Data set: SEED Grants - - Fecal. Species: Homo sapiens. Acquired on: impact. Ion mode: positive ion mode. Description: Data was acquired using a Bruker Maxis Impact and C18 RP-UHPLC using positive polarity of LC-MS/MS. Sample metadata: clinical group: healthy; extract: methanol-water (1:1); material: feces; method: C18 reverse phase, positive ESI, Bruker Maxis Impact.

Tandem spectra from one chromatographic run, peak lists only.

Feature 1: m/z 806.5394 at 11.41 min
mz_values = { 158.9662, 226.9535, 265.9651, 362.9259, 401.9387, 430.9176, 783.5455, 783.8790, 784.2141, 784.5471, 784.8826, 785.2170 };
intensity_values = { 6, 42, 17, 7, 7, 5, 90, 100, 74, 42, 18, 6 };

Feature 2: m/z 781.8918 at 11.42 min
mz_values = { 117.0906, 158.9650, 226.9522, 265.9632, 273.1920, 304.9756, 380.2487, 409.2686, 438.2816, 438.7947, 447.2898, 467.3098, 467.8115, 496.3298, 496.8288, 525.3519, 554.3760, 583.3955, 621.4216, 667.4642, 667.7910, 749.4520, 751.3083, 764.1937, 764.5294, 778.5295, 779.3015, 779.5335 };
intensity_values = { 24, 55, 100, 55, 26, 35, 27, 48, 42, 33, 31, 27, 39, 23, 41, 51, 40, 28, 22, 23, 31, 23, 29, 62, 78, 28, 23, 38 };

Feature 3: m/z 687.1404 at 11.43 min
mz_values = { 667.4597, 667.7939, 668.1301, 668.4680, 668.7935, 685.4395, 687.1419 };
intensity_values = { 26, 28, 16, 6, 2, 9, 100 };

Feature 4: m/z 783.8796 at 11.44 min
mz_values = { 158.9652, 226.9532, 265.9639, 304.9775, 380.2474, 389.2569, 409.2671, 438.2893, 447.2959, 467.3065, 467.8137, 496.3350, 505.3320, 525.3500, 554.3719, 554.8800, 679.4617, 764.1998, 764.5324, 764.8679, 765.1954, 783.8803 };
intensity_values = { 1, 2, 1, 1, 1, 1, 1, 1, 1, 1, 1, 1, 1, 1, 1, 1, 1, 3, 2, 1, 1, 100 };

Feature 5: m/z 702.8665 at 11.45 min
mz_values = { 90.9787, 158.9661, 226.9534, 227.9580, 265.9640, 294.9413, 362.9297, 430.9187 };
intensity_values = { 7, 25, 100, 4, 6, 8, 14, 6 };

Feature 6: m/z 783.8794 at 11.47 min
mz_values = { 175.1343, 226.9540, 265.9634, 389.2546, 409.2722, 438.2898, 438.7954, 447.3006, 467.3173, 496.3290, 496.8314, 525.3520, 525.8590, 554.3730, 583.8967, 764.1940, 764.5345, 764.8663, 765.1967, 780.5286, 783.8798 };
intensity_values = { 1, 2, 1, 1, 1, 1, 1, 1, 1, 1, 1, 1, 1, 1, 1, 1, 2, 1, 1, 1, 100 };

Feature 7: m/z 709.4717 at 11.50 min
mz_values = { 686.8066, 687.1403, 687.4760, 687.8113, 688.1428, 707.4916 };
intensity_values = { 88, 100, 69, 29, 13, 8 };

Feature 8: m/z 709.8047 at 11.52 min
mz_values = { 686.8062, 687.1414, 687.4745, 687.8105, 688.1447, 707.4891 };
intensity_values = { 83, 100, 66, 31, 13, 6 };

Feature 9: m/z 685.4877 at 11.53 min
mz_values = { 226.9534, 380.2472, 389.2542, 409.2704, 438.2892, 447.2968, 467.3111, 467.8163, 496.3345, 496.8303, 505.3360, 525.3519, 554.3759, 563.3829, 583.3978, 621.4297, 666.2152, 666.4613, 667.4611, 667.7812, 679.4619, 683.4109, 685.4957 };
intensity_values = { 60, 48, 42, 52, 57, 63, 79, 39, 51, 31, 60, 34, 44, 29, 31, 49, 39, 51, 100, 30, 47, 30, 33 };

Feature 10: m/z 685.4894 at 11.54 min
mz_values = { 175.1334, 226.9544, 380.2465, 389.2560, 409.2708, 409.7706, 438.2934, 438.7913, 447.2950, 467.3107, 467.8078, 496.3331, 505.3365, 525.3550, 525.8557, 563.3805, 666.4587, 667.4636, 667.7942, 679.4598, 681.9268, 683.9105 };
intensity_values = { 48, 84, 43, 86, 94, 58, 100, 72, 75, 85, 46, 76, 58, 67, 49, 85, 49, 75, 70, 69, 50, 50 };

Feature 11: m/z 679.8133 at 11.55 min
mz_values = { 117.0918, 226.9521, 351.2262, 365.1383, 371.2421, 380.2471, 380.7488, 389.2519, 390.2568, 409.2692, 409.7717, 438.2904, 438.7949, 439.2910, 447.2964, 467.3153, 467.8095, 496.3328, 496.8305, 505.3355, 525.3491, 554.3738, 563.3759, 621.4288, 676.7899, 677.1196, 677.2137, 677.4639 };
intensity_values = { 33, 41, 41, 42, 29, 64, 30, 47, 24, 69, 42, 100, 37, 24, 43, 89, 31, 58, 35, 36, 37, 29, 26, 24, 50, 43, 32, 61 };

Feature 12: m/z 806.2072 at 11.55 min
mz_values = { 226.9531, 265.9641, 362.9268, 783.5440, 783.8792, 784.2140, 784.5460, 784.8807, 785.2193 };
intensity_values = { 19, 9, 6, 81, 100, 81, 40, 18, 7 };
